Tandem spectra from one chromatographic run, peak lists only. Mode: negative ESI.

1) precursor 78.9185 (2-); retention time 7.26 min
| mass/charge | int |
| ---: | ---: |
| 78.9186 | 1000 |

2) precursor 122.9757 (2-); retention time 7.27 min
| mass/charge | int |
| ---: | ---: |
| 122.9759 | 1000 |
| 79.9571 | 563 |
| 94.9808 | 511 |
| 64.9698 | 25 |

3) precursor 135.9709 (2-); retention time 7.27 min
| mass/charge | int |
| ---: | ---: |
| 135.9711 | 1000 |
| 109.9421 | 84 |
| 80.9649 | 69 |
| 105.9603 | 26 |

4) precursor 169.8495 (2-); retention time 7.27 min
| mass/charge | int |
| ---: | ---: |
| 169.8497 | 1000 |
| 80.9166 | 114 |
| 78.9186 | 60 |
| 186.2990 | 6 |
| 145.4556 | 5 |

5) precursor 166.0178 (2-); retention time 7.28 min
| mass/charge | int |
| ---: | ---: |
| 166.0182 | 1000 |
| 80.9166 | 316 |
| 61.9878 | 130 |
| 79.9571 | 108 |
| 106.9809 | 80 |
| 124.0075 | 33 |
| 80.9649 | 21 |
| 102.0561 | 21 |
| 138.0199 | 10 |

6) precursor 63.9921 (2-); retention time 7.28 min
| mass/charge | int |
| ---: | ---: |
| 63.9921 | 1000 |
| 63.9619 | 6 |

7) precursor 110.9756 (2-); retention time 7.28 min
| mass/charge | int |
| ---: | ---: |
| 110.9758 | 1000 |
| 79.9570 | 71 |
| 95.9522 | 16 |
| 80.9648 | 10 |
| 95.9344 | 8 |
| 80.4184 | 7 |
| 114.5107 | 7 |
| 129.4326 | 7 |
| 81.2709 | 6 |
| 70.4637 | 6 |
| 64.8408 | 6 |
| 51.1633 | 6 |
| 53.6572 | 5 |

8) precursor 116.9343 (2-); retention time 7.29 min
| mass/charge | int |
| ---: | ---: |
| 116.9345 | 1000 |
| 99.9258 | 658 |

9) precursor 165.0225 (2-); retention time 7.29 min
| mass/charge | int |
| ---: | ---: |
| 165.0230 | 1000 |
| 80.9649 | 492 |
| 78.9856 | 398 |
| 121.0295 | 354 |
| 80.9166 | 257 |
| 79.9571 | 221 |
| 61.9878 | 150 |
| 94.9808 | 140 |
| 93.0346 | 56 |
| 152.8516 | 39 |
| 78.2479 | 34 |
| 108.1876 | 34 |
| 114.9920 | 33 |
| 144.8346 | 33 |

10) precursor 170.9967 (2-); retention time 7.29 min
| mass/charge | int |
| ---: | ---: |
| 170.9970 | 1000 |
| 96.9600 | 315 |
| 80.9166 | 21 |
| 178.0832 | 13 |
| 117.3408 | 13 |
| 80.2189 | 13 |
| 120.0727 | 13 |
| 151.7303 | 13 |
| 81.2612 | 12 |
| 57.7968 | 12 |
| 63.6933 | 12 |
| 124.6890 | 11 |
| 56.9134 | 11 |
| 65.5783 | 10 |

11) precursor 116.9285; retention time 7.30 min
| mass/charge | int |
| ---: | ---: |
| 116.9286 | 1000 |
| 99.9258 | 106 |

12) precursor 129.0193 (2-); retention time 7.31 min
| mass/charge | int |
| ---: | ---: |
| 85.0293 | 1000 |
| 129.0194 | 96 |
| 84.9429 | 39 |

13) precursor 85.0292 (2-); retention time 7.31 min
| mass/charge | int |
| ---: | ---: |
| 85.0293 | 1000 |
| 63.2268 | 20 |
| 100.2794 | 19 |
| 70.9750 | 19 |
| 55.7568 | 18 |
| 71.0540 | 17 |
| 58.4692 | 16 |
| 75.8053 | 16 |
| 66.1886 | 16 |
| 75.9489 | 16 |
| 71.2332 | 15 |
| 52.4969 | 14 |
| 51.3391 | 14 |
| 56.1146 | 14 |

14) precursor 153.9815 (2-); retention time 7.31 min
| mass/charge | int |
| ---: | ---: |
| 80.9649 | 1000 |
| 153.9817 | 224 |
| 79.9571 | 46 |

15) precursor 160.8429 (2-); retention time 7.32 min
| mass/charge | int |
| ---: | ---: |
| 78.9186 | 1000 |
| 80.9166 | 862 |
| 160.8432 | 381 |
| 79.9570 | 90 |
| 80.9648 | 61 |
| 117.0345 | 52 |
| 145.8914 | 47 |
| 91.6339 | 44 |
| 118.9981 | 44 |
| 53.8685 | 41 |
| 152.3069 | 40 |
| 125.2005 | 39 |
| 125.8994 | 37 |
| 118.4105 | 37 |

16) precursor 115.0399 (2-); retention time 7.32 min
| mass/charge | int |
| ---: | ---: |
| 71.0499 | 1000 |
| 115.0401 | 691 |
| 71.0135 | 467 |
| 97.9315 | 73 |
| 74.5807 | 42 |
| 97.0295 | 42 |

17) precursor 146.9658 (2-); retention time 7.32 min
| mass/charge | int |
| ---: | ---: |
| 61.9878 | 1000 |
| 146.9662 | 25 |

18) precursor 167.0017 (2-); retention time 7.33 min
| mass/charge | int |
| ---: | ---: |
| 80.9649 | 1000 |
| 167.0022 | 106 |
| 71.0134 | 40 |
| 78.9185 | 39 |
| 123.0449 | 35 |
| 134.9757 | 27 |

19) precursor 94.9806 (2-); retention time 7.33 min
| mass/charge | int |
| ---: | ---: |
| 94.9808 | 1000 |
| 79.9571 | 280 |
| 76.9698 | 10 |
| 114.4712 | 8 |
| 111.6894 | 8 |
| 101.0596 | 7 |
| 83.6841 | 7 |
| 82.6117 | 7 |
| 59.3847 | 7 |
| 58.6556 | 6 |
| 61.3774 | 6 |
| 65.0464 | 6 |

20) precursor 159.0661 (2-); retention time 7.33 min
| mass/charge | int |
| ---: | ---: |
| 115.0401 | 1000 |
| 78.9186 | 601 |
| 116.9286 | 377 |
| 114.9494 | 287 |
| 71.0498 | 207 |
| 159.0659 | 200 |
| 115.0763 | 89 |
| 123.9023 | 67 |
| 99.9255 | 53 |
| 85.0655 | 49 |
| 95.5142 | 44 |
| 102.7442 | 43 |
| 156.8307 | 42 |
| 128.6113 | 39 |

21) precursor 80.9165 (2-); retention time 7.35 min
| mass/charge | int |
| ---: | ---: |
| 80.9166 | 1000 |

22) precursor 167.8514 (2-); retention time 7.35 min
| mass/charge | int |
| ---: | ---: |
| 167.8516 | 1000 |
| 78.9186 | 203 |
| 80.9650 | 39 |
| 81.9529 | 17 |
| 91.6331 | 14 |
| 133.9917 | 13 |
| 113.5904 | 11 |
| 127.3938 | 11 |
| 134.7576 | 10 |
| 132.9256 | 10 |
| 128.4269 | 10 |
| 55.4563 | 9 |
| 68.5530 | 9 |
| 61.7859 | 9 |

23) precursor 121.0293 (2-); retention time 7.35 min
| mass/charge | int |
| ---: | ---: |
| 121.0295 | 1000 |
| 133.4908 | 11 |
| 90.1051 | 11 |
| 57.1153 | 10 |
| 84.4528 | 10 |
| 62.5622 | 9 |
| 58.6945 | 9 |
| 76.6709 | 9 |
| 55.3555 | 8 |
| 56.8544 | 8 |
| 55.8876 | 8 |

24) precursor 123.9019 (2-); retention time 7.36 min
| mass/charge | int |
| ---: | ---: |
| 123.9021 | 1000 |
| 79.9571 | 109 |
| 95.9842 | 57 |
| 94.9807 | 40 |
| 80.9565 | 19 |
| 95.9806 | 14 |
| 143.5731 | 10 |
| 111.1122 | 8 |
| 77.9412 | 8 |
| 85.1999 | 8 |
| 98.1917 | 8 |
| 128.8088 | 8 |
| 62.4138 | 8 |
| 111.6549 | 8 |

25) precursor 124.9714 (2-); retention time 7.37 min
| mass/charge | int |
| ---: | ---: |
| 124.9716 | 1000 |
| 81.9529 | 601 |
| 96.9766 | 502 |
| 96.9931 | 219 |
| 81.9614 | 92 |
| 79.9570 | 74 |
| 91.6338 | 46 |
| 112.3033 | 22 |
| 94.9808 | 21 |
| 82.0297 | 20 |
| 73.2640 | 20 |
| 110.0611 | 20 |
| 105.5184 | 20 |
| 104.9962 | 19 |

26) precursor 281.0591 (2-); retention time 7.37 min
| mass/charge | int |
| ---: | ---: |
| 281.0593 | 1000 |
| 79.9571 | 363 |
| 96.9601 | 283 |
| 241.0813 | 122 |
| 141.6527 | 75 |
| 130.0493 | 63 |
| 230.0946 | 63 |
| 136.2823 | 61 |
| 146.0965 | 60 |
| 135.4069 | 59 |
| 71.1586 | 58 |
| 147.7500 | 56 |
| 277.0395 | 55 |
| 179.0419 | 54 |

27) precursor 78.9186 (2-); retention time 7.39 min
| mass/charge | int |
| ---: | ---: |
| 78.9186 | 1000 |

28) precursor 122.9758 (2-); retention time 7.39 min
| mass/charge | int |
| ---: | ---: |
| 122.9758 | 1000 |
| 79.9571 | 546 |
| 94.9808 | 509 |
| 64.9698 | 23 |

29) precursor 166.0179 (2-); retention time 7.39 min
| mass/charge | int |
| ---: | ---: |
| 166.0181 | 1000 |
| 79.9570 | 101 |
| 106.9808 | 69 |
| 80.9166 | 43 |
| 124.0074 | 34 |
| 80.9649 | 30 |
| 102.0560 | 20 |
| 61.9878 | 14 |
| 100.0404 | 7 |

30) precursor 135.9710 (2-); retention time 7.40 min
| mass/charge | int |
| ---: | ---: |
| 135.9711 | 1000 |
| 109.9421 | 83 |
| 80.9649 | 73 |
| 105.9604 | 24 |
| 79.9570 | 8 |

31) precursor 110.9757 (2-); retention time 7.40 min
| mass/charge | int |
| ---: | ---: |
| 110.9758 | 1000 |
| 79.9571 | 78 |
| 80.9649 | 26 |
| 95.9520 | 18 |
| 95.9344 | 10 |
| 74.2203 | 6 |
| 126.4081 | 6 |
| 64.3499 | 5 |
| 78.4414 | 5 |
| 105.2656 | 5 |
| 104.9520 | 5 |
| 69.0099 | 5 |

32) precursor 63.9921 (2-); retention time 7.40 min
| mass/charge | int |
| ---: | ---: |
| 63.9921 | 1000 |
| 63.9619 | 16 |

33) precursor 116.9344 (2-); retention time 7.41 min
| mass/charge | int |
| ---: | ---: |
| 99.9258 | 1000 |
| 73.0290 | 73 |

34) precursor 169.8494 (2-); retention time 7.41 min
| mass/charge | int |
| ---: | ---: |
| 169.8497 | 1000 |
| 91.6342 | 99 |
| 80.9165 | 79 |
| 78.9185 | 65 |
| 91.6311 | 44 |
| 134.8653 | 26 |
| 126.0924 | 21 |
| 132.8076 | 16 |
| 184.8743 | 15 |
| 109.4529 | 14 |
| 121.6600 | 14 |
| 176.3197 | 13 |
| 72.3144 | 13 |
| 55.3416 | 13 |

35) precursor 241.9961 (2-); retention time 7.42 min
| mass/charge | int |
| ---: | ---: |
| 218.9764 | 1000 |
| 79.9571 | 315 |
| 252.0209 | 262 |
| 203.9654 | 255 |
| 208.0078 | 138 |
| 237.0218 | 129 |
| 197.9869 | 105 |
| 407.2943 | 73 |
| 300.3241 | 69 |
| 318.0627 | 66 |
| 129.8307 | 64 |
| 220.3796 | 61 |
| 164.8959 | 55 |
| 109.6962 | 53 |

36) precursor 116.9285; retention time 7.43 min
| mass/charge | int |
| ---: | ---: |
| 116.9286 | 1000 |
| 99.9258 | 114 |
| 73.0291 | 6 |
| 59.0132 | 5 |

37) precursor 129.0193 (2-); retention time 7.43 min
| mass/charge | int |
| ---: | ---: |
| 85.0293 | 1000 |
| 129.0194 | 119 |

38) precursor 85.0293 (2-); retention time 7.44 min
| mass/charge | int |
| ---: | ---: |
| 85.0293 | 1000 |
| 66.2860 | 16 |
| 71.2921 | 16 |
| 62.1578 | 14 |
| 73.2298 | 13 |

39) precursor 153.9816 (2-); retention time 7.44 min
| mass/charge | int |
| ---: | ---: |
| 80.9649 | 1000 |
| 153.9817 | 218 |
| 79.9571 | 65 |

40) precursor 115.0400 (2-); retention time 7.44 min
| mass/charge | int |
| ---: | ---: |
| 71.0498 | 1000 |
| 115.0401 | 853 |
| 71.0135 | 428 |
| 97.0295 | 155 |
| 97.9314 | 144 |

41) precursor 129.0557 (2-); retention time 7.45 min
| mass/charge | int |
| ---: | ---: |
| 85.0293 | 1000 |
| 129.0558 | 173 |

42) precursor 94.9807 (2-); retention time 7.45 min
| mass/charge | int |
| ---: | ---: |
| 94.9808 | 1000 |
| 79.9571 | 266 |
| 76.9697 | 9 |
| 107.1678 | 7 |
| 103.3718 | 6 |
| 71.3095 | 6 |
| 90.1886 | 6 |
| 53.5572 | 6 |

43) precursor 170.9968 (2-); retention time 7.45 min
| mass/charge | int |
| ---: | ---: |
| 170.9971 | 1000 |
| 96.9601 | 319 |
| 91.6331 | 16 |
| 113.0243 | 13 |
| 91.1274 | 11 |
| 157.2434 | 11 |
| 114.5187 | 11 |
| 85.9166 | 10 |
| 65.5837 | 10 |
| 167.9294 | 10 |
| 55.4841 | 10 |
| 107.0772 | 10 |
| 127.1962 | 9 |
| 61.2662 | 9 |

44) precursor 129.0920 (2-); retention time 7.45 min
| mass/charge | int |
| ---: | ---: |
| 85.0293 | 1000 |
| 129.0921 | 214 |

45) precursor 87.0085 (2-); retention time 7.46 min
| mass/charge | int |
| ---: | ---: |
| 87.0086 | 1000 |
| 77.8929 | 251 |
| 69.4725 | 216 |
| 104.3792 | 207 |
| 88.7242 | 181 |
| 97.9808 | 180 |
| 75.3626 | 171 |
| 74.5962 | 167 |
| 93.0292 | 167 |
| 65.7178 | 154 |
| 51.8559 | 144 |
| 54.2607 | 141 |

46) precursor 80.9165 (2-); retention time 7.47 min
| mass/charge | int |
| ---: | ---: |
| 80.9166 | 1000 |
| 80.9649 | 11 |

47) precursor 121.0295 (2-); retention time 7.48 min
| mass/charge | int |
| ---: | ---: |
| 121.0296 | 1000 |
| 91.6330 | 7 |
| 93.0347 | 6 |
| 106.3246 | 6 |
| 136.2499 | 6 |
| 79.9572 | 5 |
| 90.1223 | 5 |
| 75.5299 | 5 |
| 62.9151 | 5 |
| 111.8163 | 5 |
| 99.4491 | 5 |

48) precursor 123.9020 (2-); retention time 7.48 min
| mass/charge | int |
| ---: | ---: |
| 123.9021 | 1000 |
| 79.9571 | 90 |
| 94.9808 | 37 |
| 95.9842 | 35 |
| 80.9565 | 31 |
| 95.9802 | 27 |
| 57.7600 | 7 |
| 144.4293 | 7 |
| 107.3297 | 6 |
| 117.5258 | 6 |
| 60.0166 | 6 |
| 74.3731 | 6 |
| 77.6697 | 6 |
| 60.8154 | 5 |

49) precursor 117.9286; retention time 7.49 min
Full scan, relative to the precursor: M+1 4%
| mass/charge | int |
| ---: | ---: |
| 117.9287 | 1000 |
| 100.9259 | 106 |
| 72.9490 | 8 |
| 72.9671 | 7 |

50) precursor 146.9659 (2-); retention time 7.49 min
| mass/charge | int |
| ---: | ---: |
| 61.9878 | 1000 |

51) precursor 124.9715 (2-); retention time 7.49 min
| mass/charge | int |
| ---: | ---: |
| 124.9716 | 1000 |
| 81.9529 | 495 |
| 96.9766 | 441 |
| 96.9931 | 244 |
| 79.9571 | 118 |
| 81.9613 | 85 |
| 96.9852 | 67 |
| 94.9807 | 27 |
| 61.9879 | 21 |
| 73.7805 | 21 |
| 130.6297 | 19 |
| 93.9261 | 19 |
| 130.3127 | 18 |
| 77.4300 | 17 |

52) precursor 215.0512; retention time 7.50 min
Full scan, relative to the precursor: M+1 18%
| mass/charge | int |
| ---: | ---: |
| 215.0515 | 1000 |
| 117.0125 | 10 |
| 154.0257 | 9 |
| 84.9930 | 9 |
| 101.9905 | 9 |
| 95.8904 | 9 |

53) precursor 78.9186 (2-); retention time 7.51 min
| mass/charge | int |
| ---: | ---: |
| 78.9186 | 1000 |

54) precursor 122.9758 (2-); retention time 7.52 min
| mass/charge | int |
| ---: | ---: |
| 122.9758 | 1000 |
| 79.9571 | 547 |
| 94.9808 | 502 |
| 64.9698 | 22 |

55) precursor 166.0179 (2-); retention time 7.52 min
| mass/charge | int |
| ---: | ---: |
| 166.0181 | 1000 |
| 79.9571 | 105 |
| 106.9809 | 66 |
| 124.0076 | 30 |
| 80.9649 | 27 |
| 102.0560 | 23 |
| 80.9166 | 12 |
| 61.9878 | 9 |

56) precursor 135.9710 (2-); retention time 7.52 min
| mass/charge | int |
| ---: | ---: |
| 135.9710 | 1000 |
| 109.9420 | 85 |
| 80.9649 | 72 |
| 105.9605 | 25 |
| 91.6329 | 16 |

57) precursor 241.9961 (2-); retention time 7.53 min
| mass/charge | int |
| ---: | ---: |
| 218.9763 | 1000 |
| 252.0212 | 550 |
| 203.9653 | 414 |
| 237.0214 | 266 |
| 79.9570 | 232 |
| 208.0077 | 221 |
| 197.9870 | 136 |
| 241.9965 | 103 |
| 140.0038 | 81 |
| 253.0248 | 43 |
| 185.0155 | 42 |
| 219.9806 | 28 |
| 344.9906 | 26 |
| 339.6468 | 24 |

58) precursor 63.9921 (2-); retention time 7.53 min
| mass/charge | int |
| ---: | ---: |
| 63.9921 | 1000 |
| 63.9620 | 22 |

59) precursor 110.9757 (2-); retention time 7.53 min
| mass/charge | int |
| ---: | ---: |
| 110.9758 | 1000 |
| 79.9571 | 85 |
| 95.9346 | 26 |
| 95.9521 | 15 |
| 80.9649 | 12 |
| 53.6795 | 7 |
| 99.0108 | 6 |
| 90.8432 | 6 |
| 83.0500 | 6 |
| 66.2226 | 6 |
| 89.6600 | 6 |
| 104.3227 | 5 |
| 84.7540 | 5 |
| 77.1166 | 5 |

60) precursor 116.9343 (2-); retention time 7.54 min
| mass/charge | int |
| ---: | ---: |
| 99.9258 | 1000 |
| 59.0133 | 89 |
| 73.0292 | 57 |

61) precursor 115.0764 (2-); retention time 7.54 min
| mass/charge | int |
| ---: | ---: |
| 71.0498 | 1000 |
| 115.0765 | 815 |
| 71.0135 | 347 |
| 97.0295 | 139 |
| 97.9314 | 122 |
| 69.0343 | 27 |

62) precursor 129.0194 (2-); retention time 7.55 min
| mass/charge | int |
| ---: | ---: |
| 85.0293 | 1000 |
| 129.0194 | 97 |

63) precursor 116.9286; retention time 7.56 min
| mass/charge | int |
| ---: | ---: |
| 116.9286 | 1000 |
| 99.9258 | 110 |
| 59.0133 | 10 |
| 73.0291 | 6 |

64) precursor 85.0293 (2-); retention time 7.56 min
| mass/charge | int |
| ---: | ---: |
| 85.0293 | 1000 |
| 81.4055 | 7 |
| 92.0636 | 7 |
| 101.6852 | 7 |
| 100.1953 | 6 |
| 59.9908 | 6 |
| 68.4744 | 6 |

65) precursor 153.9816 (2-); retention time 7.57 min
| mass/charge | int |
| ---: | ---: |
| 80.9649 | 1000 |
| 153.9817 | 212 |
| 79.9571 | 53 |

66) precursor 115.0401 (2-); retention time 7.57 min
| mass/charge | int |
| ---: | ---: |
| 71.0498 | 1000 |
| 115.0401 | 801 |
| 71.0135 | 404 |
| 97.9313 | 127 |
| 97.0294 | 78 |
| 69.0342 | 23 |

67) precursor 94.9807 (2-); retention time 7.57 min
| mass/charge | int |
| ---: | ---: |
| 94.9808 | 1000 |
| 79.9571 | 295 |
| 76.9698 | 17 |

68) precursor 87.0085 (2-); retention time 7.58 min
| mass/charge | int |
| ---: | ---: |
| 87.0087 | 1000 |
| 59.4814 | 120 |
| 67.4573 | 120 |
| 93.5815 | 119 |
| 77.4875 | 115 |
| 56.4011 | 111 |
| 88.6473 | 110 |
| 77.2388 | 104 |
| 51.6796 | 102 |
| 51.6470 | 94 |
| 53.6112 | 93 |

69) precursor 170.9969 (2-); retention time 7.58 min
| mass/charge | int |
| ---: | ---: |
| 170.9970 | 1000 |
| 96.9600 | 289 |
| 127.1127 | 73 |
| 153.0923 | 25 |
| 125.0973 | 20 |
| 111.0814 | 17 |
| 124.2248 | 13 |
| 142.2997 | 13 |
| 177.3593 | 12 |
| 113.0248 | 12 |
| 78.9047 | 12 |
| 115.5655 | 11 |
| 102.3580 | 11 |
| 97.4420 | 11 |

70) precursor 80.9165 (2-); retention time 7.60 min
| mass/charge | int |
| ---: | ---: |
| 80.9166 | 1000 |
| 80.9649 | 30 |

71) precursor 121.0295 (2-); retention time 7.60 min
| mass/charge | int |
| ---: | ---: |
| 121.0295 | 1000 |
| 91.6326 | 17 |
| 92.0266 | 6 |
| 93.0343 | 6 |
| 100.0803 | 5 |

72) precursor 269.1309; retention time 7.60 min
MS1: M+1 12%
| mass/charge | int |
| ---: | ---: |
| 62.9636 | 1000 |
| 269.1310 | 496 |
| 236.1817 | 32 |

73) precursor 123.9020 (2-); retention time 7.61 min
| mass/charge | int |
| ---: | ---: |
| 123.9021 | 1000 |
| 79.9571 | 86 |
| 94.9807 | 47 |
| 95.9841 | 37 |
| 80.9565 | 35 |
| 95.9803 | 29 |
| 91.6327 | 9 |
| 108.8175 | 6 |
| 96.6731 | 5 |
| 104.0885 | 5 |
| 96.8756 | 5 |
| 51.9478 | 5 |

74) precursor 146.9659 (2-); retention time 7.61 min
| mass/charge | int |
| ---: | ---: |
| 61.9878 | 1000 |

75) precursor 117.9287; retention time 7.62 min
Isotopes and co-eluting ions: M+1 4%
| mass/charge | int |
| ---: | ---: |
| 117.9288 | 1000 |
| 100.9259 | 106 |
| 102.0335 | 6 |
| 109.0681 | 5 |

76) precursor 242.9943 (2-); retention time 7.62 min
| mass/charge | int |
| ---: | ---: |
| 220.9731 | 1000 |
| 252.0211 | 638 |
| 237.0215 | 427 |
| 205.9624 | 379 |
| 218.9762 | 343 |
| 79.9570 | 341 |
| 197.9868 | 248 |
| 208.0080 | 196 |
| 203.9657 | 162 |
| 219.9795 | 146 |
| 253.0243 | 125 |
| 242.9948 | 106 |
| 185.0152 | 100 |
| 142.0005 | 89 |

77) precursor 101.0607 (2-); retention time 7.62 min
| mass/charge | int |
| ---: | ---: |
| 101.0608 | 1000 |
| 57.0339 | 54 |
| 96.7885 | 24 |
| 103.3706 | 21 |
| 91.0044 | 20 |
| 91.1561 | 20 |
| 111.7555 | 20 |
| 75.5478 | 19 |
| 53.4802 | 19 |
| 56.4833 | 19 |
| 59.3513 | 19 |
| 74.3858 | 18 |
| 71.8135 | 18 |
| 67.5476 | 18 |

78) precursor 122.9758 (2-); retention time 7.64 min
| mass/charge | int |
| ---: | ---: |
| 122.9758 | 1000 |
| 79.9571 | 523 |
| 94.9808 | 490 |
| 64.9698 | 19 |

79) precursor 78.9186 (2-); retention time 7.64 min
| mass/charge | int |
| ---: | ---: |
| 78.9186 | 1000 |
| 63.9620 | 16 |

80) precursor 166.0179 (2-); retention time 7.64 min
| mass/charge | int |
| ---: | ---: |
| 166.0181 | 1000 |
| 79.9570 | 125 |
| 106.9808 | 70 |
| 124.0073 | 29 |
| 80.9649 | 27 |
| 102.0560 | 21 |
| 138.0562 | 20 |
| 80.9166 | 7 |

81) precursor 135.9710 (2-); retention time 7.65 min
| mass/charge | int |
| ---: | ---: |
| 135.9710 | 1000 |
| 109.9420 | 93 |
| 80.9649 | 67 |
| 105.9603 | 18 |

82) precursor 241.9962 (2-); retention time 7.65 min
| mass/charge | int |
| ---: | ---: |
| 218.9763 | 1000 |
| 252.0211 | 512 |
| 203.9653 | 323 |
| 237.0214 | 298 |
| 79.9570 | 270 |
| 208.0074 | 201 |
| 197.9866 | 165 |
| 140.0035 | 103 |
| 185.0151 | 85 |
| 241.9967 | 85 |
| 219.9801 | 68 |
| 155.9889 | 47 |
| 253.0240 | 36 |
| 80.9649 | 31 |

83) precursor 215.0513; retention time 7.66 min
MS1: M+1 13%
| mass/charge | int |
| ---: | ---: |
| 215.0515 | 1000 |
| 59.0133 | 9 |
| 96.0538 | 7 |
| 184.9690 | 7 |
| 202.9414 | 7 |
| 74.0721 | 6 |
| 84.8724 | 5 |
| 66.9282 | 5 |
| 54.9474 | 5 |

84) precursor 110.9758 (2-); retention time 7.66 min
| mass/charge | int |
| ---: | ---: |
| 110.9758 | 1000 |
| 79.9570 | 81 |
| 95.9523 | 32 |
| 95.9344 | 25 |
| 83.0500 | 8 |
| 80.9649 | 8 |
| 78.3279 | 6 |
| 81.5149 | 6 |
| 53.8076 | 6 |
| 97.3204 | 5 |
| 81.0462 | 5 |
| 115.2721 | 5 |

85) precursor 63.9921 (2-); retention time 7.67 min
| mass/charge | int |
| ---: | ---: |
| 63.9921 | 1000 |
| 63.9619 | 37 |

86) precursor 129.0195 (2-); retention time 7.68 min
| mass/charge | int |
| ---: | ---: |
| 85.0293 | 1000 |
| 129.0195 | 108 |
| 85.0656 | 72 |
| 101.0607 | 36 |

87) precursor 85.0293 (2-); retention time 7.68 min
| mass/charge | int |
| ---: | ---: |
| 85.0293 | 1000 |
| 64.2328 | 7 |
| 64.0180 | 6 |
| 55.9076 | 6 |
| 74.2110 | 5 |
| 65.4573 | 5 |
| 55.5419 | 5 |
| 59.4068 | 5 |

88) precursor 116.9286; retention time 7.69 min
| mass/charge | int |
| ---: | ---: |
| 116.9286 | 1000 |
| 99.9258 | 109 |
| 59.0132 | 14 |
| 73.0291 | 9 |

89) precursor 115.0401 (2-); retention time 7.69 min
| mass/charge | int |
| ---: | ---: |
| 115.0401 | 1000 |
| 71.0498 | 964 |
| 71.0134 | 463 |
| 97.0294 | 195 |
| 97.9314 | 110 |
| 69.0341 | 25 |

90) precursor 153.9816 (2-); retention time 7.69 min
| mass/charge | int |
| ---: | ---: |
| 80.9649 | 1000 |
| 153.9816 | 237 |
| 79.9571 | 61 |

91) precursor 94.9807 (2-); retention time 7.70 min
| mass/charge | int |
| ---: | ---: |
| 94.9808 | 1000 |
| 79.9571 | 283 |
| 76.9697 | 23 |
| 67.0297 | 6 |

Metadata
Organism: Mus musculus
Instrument: Thermo Exactive Plus Orbitrap
Run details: time: 9 h; method: HILIC, negative mode; material: bone marrow-derived macrophages; treatment: cystine starvation plus LPS; genotype: wild type; chromatography: HILIC; XBridge BEH Amide (150 x 2.1mm, 2.5um)
Study: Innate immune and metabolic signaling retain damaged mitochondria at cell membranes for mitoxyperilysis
